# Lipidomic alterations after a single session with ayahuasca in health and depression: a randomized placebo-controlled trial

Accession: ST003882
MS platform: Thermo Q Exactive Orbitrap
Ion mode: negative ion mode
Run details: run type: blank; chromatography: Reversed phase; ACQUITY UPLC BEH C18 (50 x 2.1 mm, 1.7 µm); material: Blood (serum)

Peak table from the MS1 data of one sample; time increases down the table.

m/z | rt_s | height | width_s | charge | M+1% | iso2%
264.161 | 748 | 1.6e5 | 12 | - | - | -
465.226 | 748 | 1.5e5 | 6 | - | - | -
327.191 | 749 | 3.4e5 | 103 | - | - | -
110.976 | 749 | 2.6e5 | 53 | - | - | -
380.157 | 749 | 2.3e5 | 20 | - | - | -
495.442 | 749 | 1.7e5 | 18 | - | - | -
341.306 | 749 | 1.6e5 | 5 | - | - | -
375.996 | 750 | 3.1e5 | 38 | - | - | -
267.124 | 750 | 2.5e5 | 7 | - | - | -
436.182 | 750 | 2.2e5 | 42 | - | - | -
489.191 | 750 | 1.9e5 | 8 | - | - | -
287.045 | 750 | 1.9e5 | 10 | - | - | -
201.150 | 750 | 1.7e5 | 12 | - | - | -
351.252 | 750 | 1.7e5 | 6 | - | - | -
261.135 | 750 | 2.9e5 | 105 | - | - | -
126.092 | 750 | 1.9e5 | 7 | - | - | -
353.306 | 750 | 1.8e5 | 23 | - | - | -
514.304 | 750 | 1.7e5 | 13 | - | - | -
408.151 | 750 | 1.6e5 | 5 | - | - | -
133.992 | 751 | 3.2e5 | 84 | - | - | -
233.103 | 752 | 2.0e5 | 29 | - | - | -
320.110 | 752 | 2.3e5 | 6 | - | - | -
377.183 | 752 | 2.2e5 | 8 | - | - | -
129.031 | 752 | 2.0e5 | 21 | - | - | -
323.090 | 752 | 1.8e5 | 8 | - | - | -
282.980 | 752 | 1.6e5 | 6 | - | - | -
337.106 | 752 | 1.6e5 | 7 | - | - | -
395.167 | 752 | 1.5e5 | 6 | - | - | -
195.103 | 752 | 1.4e5 | 8 | - | - | -
166.087 | 753 | 2.4e5 | 44 | - | - | -
153.023 | 753 | 2.1e5 | 4 | - | - | -
467.374 | 753 | 2.1e5 | 7 | - | - | -
391.234 | 753 | 1.7e5 | 6 | - | - | -
253.085 | 754 | 2.5e5 | 33 | - | - | -
311.150 | 754 | 2.3e5 | 43 | - | - | -
302.999 | 754 | 2.0e5 | 14 | - | - | -
172.958 | 754 | 1.9e5 | 14 | - | - | -
172.106 | 754 | 1.8e5 | 18 | - | - | -
141.092 | 754 | 1.5e5 | 7 | - | - | -
283.118 | 755 | 2.2e5 | 14 | - | - | -
352.213 | 755 | 2.1e5 | 7 | - | - | -
381.132 | 755 | 1.9e5 | 6 | - | - | -
341.206 | 755 | 1.9e5 | 17 | - | - | -
385.260 | 755 | 1.5e5 | 4 | - | - | -
357.228 | 755 | 2.1e5 | 33 | - | - | -
477.270 | 755 | 1.9e5 | 8 | - | - | -
381.205 | 755 | 1.9e5 | 6 | - | - | -
206.155 | 755 | 1.9e5 | 9 | - | - | -
168.030 | 756 | 2.0e5 | 14 | - | - | -
355.212 | 756 | 1.9e5 | 20 | - | - | -
355.176 | 756 | 1.7e5 | 8 | - | - | -
125.061 | 756 | 1.7e5 | 7 | - | - | -
432.951 | 756 | 1.6e5 | 7 | - | - | -
145.087 | 757 | 2.4e5 | 43 | - | - | -
258.984 | 757 | 1.9e5 | 15 | - | - | -
358.962 | 757 | 1.7e5 | 11 | - | - | -
267.233 | 757 | 1.4e5 | 6 | - | - | -
253.107 | 758 | 2.1e5 | 8 | - | - | -
144.111 | 758 | 2.1e5 | 15 | - | - | -
122.033 | 758 | 1.5e5 | 9 | - | - | -
385.223 | 758 | 1.8e5 | 9 | - | - | -
367.134 | 758 | 1.7e5 | 11 | - | - | -
292.192 | 758 | 1.6e5 | 5 | - | - | -
228.041 | 759 | 1.9e5 | 16 | - | - | -
438.198 | 759 | 1.6e5 | 10 | - | - | -
531.317 | 760 | 1.9e5 | 12 | - | - | -
361.012 | 760 | 1.9e5 | 6 | - | - | -
407.148 | 760 | 1.5e5 | 4 | - | - | -
369.264 | 760 | 1.5e5 | 9 | - | - | -
214.109 | 760 | 2.3e5 | 13 | - | - | -
325.142 | 760 | 2.3e5 | 88 | - | - | -
314.168 | 760 | 1.8e5 | 6 | - | - | -
343.140 | 760 | 1.6e5 | 10 | - | - | -
315.254 | 761 | 2.1e5 | 30 | - | - | -
508.240 | 761 | 1.8e5 | 5 | - | - | -
313.275 | 761 | 1.7e5 | 10 | - | - | -
131.071 | 762 | 2.4e5 | 47 | - | - | -
257.176 | 762 | 2.4e5 | 29 | - | - | -
392.156 | 762 | 2.4e5 | 21 | - | - | -
509.252 | 762 | 2.1e5 | 25 | - | - | -
202.997 | 762 | 1.5e5 | 8 | - | - | -
338.240 | 763 | 2.1e5 | 4 | - | - | -
385.260 | 763 | 2.0e5 | 9 | - | - | -
320.110 | 763 | 1.7e5 | 20 | - | - | -
425.276 | 763 | 1.7e5 | 14 | - | - | -
469.221 | 763 | 1.9e5 | 14 | - | - | -
141.053 | 763 | 1.7e5 | 6 | - | - | -
371.244 | 763 | 1.6e5 | 9 | - | - | -
461.275 | 763 | 1.5e5 | 4 | - | - | -
319.140 | 764 | 2.5e5 | 85 | - | - | -
418.215 | 764 | 2.1e5 | 30 | - | - | -
284.991 | 764 | 1.9e5 | 18 | - | - | -
452.214 | 764 | 1.9e5 | 15 | - | - | -
150.002 | 764 | 1.6e5 | 13 | - | - | -
381.169 | 765 | 2.8e5 | 69 | - | - | -
323.127 | 765 | 2.4e5 | 31 | - | - | -
203.093 | 765 | 2.2e5 | 65 | - | - | -
257.240 | 765 | 2.2e5 | 20 | - | - | -
311.150 | 765 | 2.1e5 | 23 | - | - | -
239.053 | 765 | 1.8e5 | 4 | - | - | -
287.994 | 765 | 1.4e5 | 3 | - | - | -
279.164 | 766 | 2.0e5 | 9 | - | - | -
208.016 | 766 | 1.7e5 | 25 | - | - | -
229.072 | 766 | 1.6e5 | 6 | - | - | -
337.142 | 766 | 3.4e5 | 29 | - | - | -
397.332 | 766 | 2.1e5 | 12 | - | - | -
211.098 | 766 | 2.1e5 | 21 | - | - | -
420.187 | 766 | 1.8e5 | 4 | - | - | -
471.260 | 766 | 1.7e5 | 9 | - | - | -
347.208 | 766 | 1.6e5 | 12 | - | - | -
195.103 | 766 | 1.5e5 | 6 | - | - | -
411.179 | 768 | 3.1e5 | 85 | - | - | -
125.995 | 768 | 3.0e5 | 22 | - | - | -
397.200 | 768 | 2.3e5 | 38 | - | - | -
434.203 | 768 | 2.1e5 | 9 | - | - | -
409.332 | 768 | 1.8e5 | 14 | - | - | -
323.090 | 768 | 1.6e5 | 6 | - | - | -
461.275 | 768 | 1.4e5 | 5 | - | - | -
203.030 | 768 | 3.0e5 | 34 | - | - | -
380.157 | 768 | 2.1e5 | 26 | - | - | -
325.106 | 768 | 2.1e5 | 14 | - | - | -
243.197 | 768 | 2.0e5 | 15 | - | - | -
435.216 | 768 | 1.8e5 | 6 | - | - | -
127.040 | 768 | 1.7e5 | 3 | - | - | -
496.240 | 768 | 1.5e5 | 5 | - | - | -
217.088 | 768 | 1.3e5 | 6 | - | - | -
279.101 | 769 | 2.9e5 | 41 | - | - | -
381.205 | 769 | 2.1e5 | 20 | - | - | -
415.174 | 769 | 1.7e5 | 13 | - | - | -
151.076 | 769 | 1.5e5 | 7 | - | - | -
397.162 | 770 | 2.6e5 | 36 | - | - | -
297.171 | 770 | 1.9e5 | 20 | - | - | -
297.135 | 771 | 1.9e5 | 12 | - | - | -
409.200 | 771 | 1.7e5 | 7 | - | - | -
447.223 | 771 | 1.7e5 | 4 | - | - | -
323.022 | 771 | 1.5e5 | 4 | - | - | -
260.946 | 771 | 2.9e5 | 22 | - | - | -
536.270 | 771 | 2.5e5 | 9 | - | - | -
478.229 | 771 | 2.1e5 | 29 | - | - | -
383.317 | 771 | 1.9e5 | 17 | - | - | -
459.970 | 771 | 1.3e5 | 4 | - | - | -
341.223 | 771 | 1.2e5 | 5 | - | - | -
311.259 | 772 | 1.8e5 | 6 | - | - | -
389.291 | 772 | 1.6e5 | 4 | - | - | -
281.116 | 772 | 1.5e5 | 7 | - | - | -
422.204 | 772 | 1.4e5 | 4 | - | - | -
383.143 | 773 | 3.1e5 | 34 | - | - | -
349.142 | 773 | 3.0e5 | 85 | - | - | -
283.119 | 773 | 2.0e5 | 12 | - | - | -
186.031 | 773 | 1.7e5 | 7 | - | - | -
355.136 | 773 | 1.5e5 | 9 | - | - | -
552.266 | 773 | 1.4e5 | 7 | - | - | -
467.206 | 773 | 2.9e5 | 68 | - | - | -
358.962 | 773 | 2.6e5 | 4 | - | - | -
360.017 | 773 | 2.3e5 | 44 | - | - | -
343.037 | 773 | 1.9e5 | 30 | - | - | -
395.166 | 773 | 1.7e5 | 8 | - | - | -
457.281 | 773 | 1.4e5 | 5 | - | - | -
353.174 | 774 | 3.4e5 | 68 | - | - | -
423.179 | 774 | 3.1e5 | 86 | - | - | -
519.149 | 774 | 2.7e5 | 46 | - | - | -
438.198 | 774 | 2.3e5 | 18 | - | - | -
286.003 | 774 | 2.1e5 | 21 | - | - | -
395.148 | 774 | 1.7e5 | 15 | - | - | -
125.061 | 774 | 1.6e5 | 5 | - | - | -
352.213 | 774 | 1.6e5 | 4 | - | - | -
328.168 | 774 | 1.5e5 | 23 | - | - | -
381.132 | 775 | 2.0e5 | 22 | - | - | -
407.148 | 775 | 1.9e5 | 20 | - | - | -
153.023 | 775 | 1.6e5 | 14 | - | - | -
292.192 | 775 | 1.2e5 | 6 | - | - | -
351.122 | 776 | 3.2e5 | 96 | - | - | -
299.223 | 776 | 2.6e5 | 18 | - | - | -
437.195 | 776 | 2.5e5 | 47 | - | - | -
293.080 | 776 | 2.2e5 | 64 | - | - | -
378.141 | 776 | 1.7e5 | 4 | - | - | -
337.106 | 776 | 1.5e5 | 9 | - | - | -
317.124 | 776 | 1.5e5 | 12 | - | - | -
367.153 | 776 | 3.4e5 | 99 | - | - | -
108.997 | 776 | 3.3e5 | 88 | - | - | -
206.975 | 776 | 3.3e5 | 17 | - | - | -
439.211 | 776 | 1.9e5 | 15 | - | - | -
313.275 | 776 | 1.9e5 | 9 | - | - | -
377.174 | 776 | 1.8e5 | 9 | - | - | -
150.002 | 777 | 1.9e5 | 4 | - | - | -
391.153 | 777 | 1.7e5 | 21 | - | - | -
377.137 | 777 | 1.5e5 | 5 | - | - | -
309.111 | 778 | 3.1e5 | 50 | - | - | -
253.108 | 778 | 1.8e5 | 21 | - | - | -
395.184 | 779 | 2.9e5 | 38 | - | - | -
687.573 | 779 | 2.2e5 | 14 | - | - | -
355.112 | 779 | 2.0e5 | 12 | - | - | -
204.027 | 779 | 1.5e5 | 4 | - | - | -
168.030 | 779 | 1.5e5 | 6 | - | - | -
451.211 | 779 | 3.3e5 | 102 | - | - | -
247.119 | 779 | 2.1e5 | 32 | - | - | -
182.989 | 779 | 1.9e5 | 12 | - | - | -
409.199 | 779 | 1.7e5 | 4 | - | - | -
422.204 | 779 | 1.6e5 | 7 | - | - | -
157.908 | 779 | 1.3e5 | 8 | - | - | -
531.282 | 780 | 1.8e5 | 5 | - | - | -
684.598 | 780 | 1.3e5 | 5 | - | - | -
295.095 | 781 | 2.9e5 | 55 | - | - | -
259.082 | 781 | 2.7e5 | 25 | - | - | -
317.124 | 781 | 2.4e5 | 9 | - | - | -
392.156 | 781 | 2.2e5 | 9 | - | - | -
335.236 | 781 | 2.1e5 | 19 | - | - | -
155.911 | 781 | 2.0e5 | 13 | - | - | -
287.995 | 781 | 1.8e5 | 10 | - | - | -
293.116 | 781 | 1.7e5 | 17 | - | - | -
110.976 | 781 | 1.7e5 | 7 | - | - | -
301.078 | 781 | 1.5e5 | 4 | - | - | -
465.226 | 781 | 1.5e5 | 7 | - | - | -
434.204 | 781 | 1.5e5 | 3 | - | - | -
496.241 | 781 | 1.4e5 | 7 | - | - | -
171.066 | 782 | 3.2e5 | 122 | - | - | -
410.163 | 782 | 3.0e5 | 82 | - | - | -
511.331 | 782 | 2.6e5 | 33 | - | - | -
144.111 | 782 | 1.8e5 | 9 | - | - | -
337.106 | 782 | 1.5e5 | 6 | - | - | -
465.190 | 782 | 1.3e5 | 5 | - | - | -
396.146 | 782 | 3.2e5 | 46 | - | - | -
200.905 | 782 | 2.3e5 | 15 | - | - | -
339.158 | 782 | 2.3e5 | 45 | - | - | -
509.252 | 782 | 1.9e5 | 9 | - | - | -
424.179 | 782 | 1.7e5 | 5 | - | - | -
453.226 | 782 | 1.6e5 | 13 | - | - | -
335.127 | 783 | 3.4e5 | 41 | - | - | -
241.071 | 783 | 2.9e5 | 34 | - | - | -
182.950 | 783 | 2.5e5 | 41 | - | - | -
144.870 | 783 | 2.3e5 | 17 | - | - | -
179.956 | 783 | 2.1e5 | 19 | - | - | -
469.221 | 783 | 1.5e5 | 8 | - | - | -
480.245 | 783 | 1.3e5 | 4 | - | - | -
146.867 | 784 | 2.6e5 | 14 | - | - | -
319.176 | 784 | 1.7e5 | 10 | - | - | -
325.106 | 784 | 1.7e5 | 8 | - | - | -
363.122 | 784 | 1.6e5 | 11 | - | - | -
323.021 | 784 | 3.1e5 | 26 | - | - | -
327.191 | 784 | 2.3e5 | 6 | - | - | -
253.085 | 784 | 2.2e5 | 5 | - | - | -
286.969 | 784 | 2.0e5 | 14 | - | - | -
341.160 | 784 | 1.9e5 | 8 | - | - | -
253.144 | 784 | 1.7e5 | 5 | - | - | -
229.072 | 784 | 1.7e5 | 5 | - | - | -
369.127 | 785 | 3.3e5 | 30 | - | - | -
321.111 | 785 | 2.6e5 | 72 | - | - | -
341.223 | 785 | 2.3e5 | 4 | - | - | -
355.153 | 785 | 2.2e5 | 33 | - | - | -
101.061 | 785 | 2.1e5 | 22 | - | - | -
421.163 | 785 | 1.8e5 | 5 | - | - | -
297.135 | 785 | 1.7e5 | 7 | - | - | -
214.109 | 785 | 1.6e5 | 15 | - | - | -
395.166 | 785 | 1.6e5 | 9 | - | - | -
412.981 | 786 | 2.1e5 | 12 | - | - | -
445.257 | 786 | 2.1e5 | 17 | - | - | -
397.332 | 786 | 2.0e5 | 9 | - | - | -
491.245 | 787 | 2.1e5 | 11 | - | - | -
450.198 | 787 | 1.9e5 | 4 | - | - | -
313.202 | 787 | 1.5e5 | 7 | - | - | -
489.248 | 787 | 3.0e5 | 15 | - | - | -
351.158 | 787 | 2.4e5 | 46 | - | - | -
339.122 | 787 | 2.2e5 | 20 | - | - | -
473.279 | 787 | 2.2e5 | 9 | - | - | -
206.995 | 787 | 2.0e5 | 9 | - | - | -
457.245 | 787 | 1.5e5 | 8 | - | - | -
130.992 | 788 | 3.5e5 | 8 | - | - | -
203.093 | 788 | 2.4e5 | 30 | - | - | -
250.917 | 788 | 2.1e5 | 19 | - | - | -
354.014 | 789 | 3.4e5 | 19 | - | - | -
365.956 | 789 | 2.3e5 | 11 | - | - | -
561.288 | 789 | 2.1e5 | 5 | - | - | -
452.214 | 789 | 1.8e5 | 21 | - | - | -
175.001 | 789 | 1.9e5 | 17 | - | - | -
321.156 | 789 | 1.6e5 | 6 | - | - | -
225.995 | 790 | 2.7e5 | 17 | - | - | -
187.061 | 790 | 2.4e5 | 69 | - | - | -
429.213 | 790 | 2.3e5 | 15 | - | - | -
307.998 | 790 | 2.2e5 | 12 | - | - | -
343.213 | 790 | 2.0e5 | 6 | - | - | -
359.939 | 791 | 3.2e5 | 24 | - | - | -
243.087 | 791 | 2.9e5 | 37 | - | - | -
127.040 | 791 | 1.9e5 | 23 | - | - | -
275.965 | 791 | 1.9e5 | 9 | - | - | -
165.067 | 791 | 1.7e5 | 10 | - | - | -
420.941 | 791 | 1.7e5 | 8 | - | - | -
334.918 | 792 | 3.2e5 | 15 | - | - | -
593.277 | 792 | 2.8e5 | 15 | - | - | -
125.043 | 792 | 2.7e5 | 22 | - | - | -
283.155 | 792 | 2.5e5 | 9 | - | - | -
255.049 | 792 | 2.0e5 | 6 | - | - | -
291.145 | 792 | 1.9e5 | 14 | - | - | -
125.097 | 792 | 1.7e5 | 10 | - | - | -
150.056 | 792 | 1.7e5 | 11 | - | - | -
277.936 | 792 | 2.7e5 | 18 | - | - | -
144.111 | 792 | 2.3e5 | 6 | - | - | -
145.087 | 792 | 2.3e5 | 17 | - | - | -
479.323 | 792 | 2.2e5 | 11 | - | - | -
531.283 | 792 | 2.2e5 | 13 | - | - | -
135.045 | 792 | 2.0e5 | 35 | - | - | -
141.063 | 792 | 1.9e5 | 4 | - | - | -
269.103 | 792 | 1.7e5 | 9 | - | - | -
338.937 | 793 | 3.2e5 | 17 | - | - | -
325.239 | 793 | 1.7e5 | 8 | - | - | -
169.051 | 794 | 3.4e5 | 22 | - | - | -
443.045 | 794 | 2.3e5 | 11 | - | - | -
684.977 | 794 | 2.3e5 | 4 | - | - | -
461.239 | 794 | 2.2e5 | 13 | - | - | -
361.224 | 794 | 2.0e5 | 12 | - | - | -
353.174 | 794 | 2.0e5 | 6 | - | - | -
159.976 | 794 | 2.0e5 | 31 | - | - | -
340.934 | 794 | 2.0e5 | 8 | - | - | -
141.053 | 794 | 1.9e5 | 11 | - | - | -
660.553 | 794 | 1.8e5 | 8 | - | - | -
473.276 | 794 | 1.7e5 | 6 | - | - | -
670.574 | 794 | 1.5e5 | 7 | - | - | -
602.974 | 794 | 3.4e5 | 16 | - | - | -
250.982 | 794 | 2.9e5 | 9 | - | - | -
425.053 | 794 | 2.8e5 | 24 | - | - | -
260.981 | 794 | 2.6e5 | 4 | - | - | -
264.161 | 794 | 2.3e5 | 19 | - | - | -
126.092 | 794 | 2.1e5 | 4 | - | - | -
357.228 | 794 | 2.0e5 | 9 | - | - | -
343.140 | 794 | 1.9e5 | 6 | - | - | -
406.288 | 794 | 1.9e5 | 13 | - | - | -
376.196 | 794 | 1.4e5 | 6 | - | - | -
224.023 | 795 | 3.3e5 | 17 | - | - | -
546.019 | 795 | 3.1e5 | 17 | - | - | -
389.077 | 795 | 3.0e5 | 27 | - | - | -
547.990 | 795 | 2.9e5 | 14 | - | - | -
357.968 | 795 | 2.8e5 | 9 | - | - | -
100.934 | 795 | 2.5e5 | 44 | - | - | -
149.009 | 795 | 2.0e5 | 11 | - | - | -
937.896 | 795 | 2.0e5 | 11 | - | - | -
158.054 | 795 | 1.6e5 | 7 | - | - | -
551.344 | 795 | 1.5e5 | 8 | - | - | -
709.021 | 796 | 3.1e5 | 7 | - | - | -
441.943 | 796 | 2.9e5 | 16 | - | - | -
313.130 | 796 | 2.8e5 | 29 | - | - | -
220.981 | 796 | 2.4e5 | 17 | - | - | -
519.240 | 796 | 2.4e5 | 5 | - | - | -
376.954 | 797 | 3.2e5 | 14 | - | - | -
416.920 | 797 | 3.0e5 | 14 | - | - | -
364.979 | 797 | 2.7e5 | 11 | - | - | -
194.989 | 797 | 2.6e5 | 8 | - | - | -
483.001 | 797 | 2.5e5 | 16 | - | - | -
623.975 | 797 | 2.4e5 | 17 | - | - | -
242.028 | 797 | 2.3e5 | 5 | - | - | -
547.311 | 797 | 2.3e5 | 14 | - | - | -
496.927 | 797 | 1.9e5 | 11 | - | - | -
303.040 | 797 | 2.6e5 | 14 | - | - | -
207.066 | 797 | 2.4e5 | 9 | - | - | -
257.052 | 797 | 2.4e5 | 15 | - | - | -
522.968 | 797 | 2.2e5 | 9 | - | - | -
196.952 | 797 | 2.0e5 | 14 | - | - | -
429.249 | 797 | 1.9e5 | 6 | - | - | -
178.096 | 797 | 1.7e5 | 4 | - | - | -
473.239 | 797 | 1.4e5 | 5 | - | - | -
551.032 | 798 | 3.1e5 | 13 | - | - | -
358.946 | 798 | 2.5e5 | 9 | - | - | -
232.979 | 798 | 2.4e5 | 16 | - | - | -
315.040 | 798 | 2.3e5 | 9 | - | - | -
678.958 | 798 | 2.2e5 | 9 | - | - | -
225.038 | 798 | 2.1e5 | 7 | - | - | -
449.098 | 798 | 1.9e5 | 14 | - | - | -
403.234 | 798 | 1.6e5 | 12 | - | - | -
656.967 | 799 | 2.8e5 | 5 | - | - | -
241.057 | 799 | 2.6e5 | 22 | - | - | -
369.301 | 799 | 2.0e5 | 5 | - | - | -
560.989 | 799 | 1.9e5 | 14 | - | - | -
251.054 | 799 | 1.5e5 | 4 | - | - | -
470.279 | 799 | 3.4e5 | 7 | - | - | -
342.949 | 799 | 3.0e5 | 11 | - | - | -
424.952 | 799 | 2.8e5 | 13 | - | - | -
613.002 | 799 | 2.5e5 | 12 | - | - | -
492.961 | 799 | 2.5e5 | 15 | - | - | -
543.284 | 799 | 2.3e5 | 6 | - | - | -
320.997 | 799 | 2.1e5 | 9 | - | - | -
199.061 | 799 | 2.1e5 | 14 | - | - | -
148.970 | 799 | 2.1e5 | 6 | - | - | -
327.145 | 799 | 1.7e5 | 5 | - | - | -
203.009 | 800 | 2.5e5 | 17 | - | - | -
402.998 | 800 | 2.3e5 | 17 | - | - | -
286.003 | 800 | 2.3e5 | 21 | - | - | -
210.932 | 800 | 1.8e5 | 4 | - | - | -
274.972 | 801 | 3.3e5 | 16 | - | - | -
498.966 | 801 | 3.3e5 | 10 | - | - | -
122.061 | 801 | 3.0e5 | 19 | - | - | -
140.973 | 801 | 2.7e5 | 9 | - | - | -
183.033 | 801 | 2.6e5 | 16 | - | - | -
519.031 | 801 | 2.5e5 | 17 | - | - | -
418.968 | 801 | 2.0e5 | 10 | - | - | -
529.038 | 801 | 1.7e5 | 6 | - | - | -
250.981 | 801 | 1.5e5 | 9 | - | - | -
433.208 | 801 | 1.5e5 | 5 | - | - | -
208.935 | 802 | 3.2e5 | 17 | - | - | -
205.962 | 802 | 2.7e5 | 13 | - | - | -
422.991 | 802 | 2.7e5 | 6 | - | - | -
516.935 | 802 | 2.6e5 | 11 | - | - | -
206.980 | 802 | 2.5e5 | 15 | - | - | -
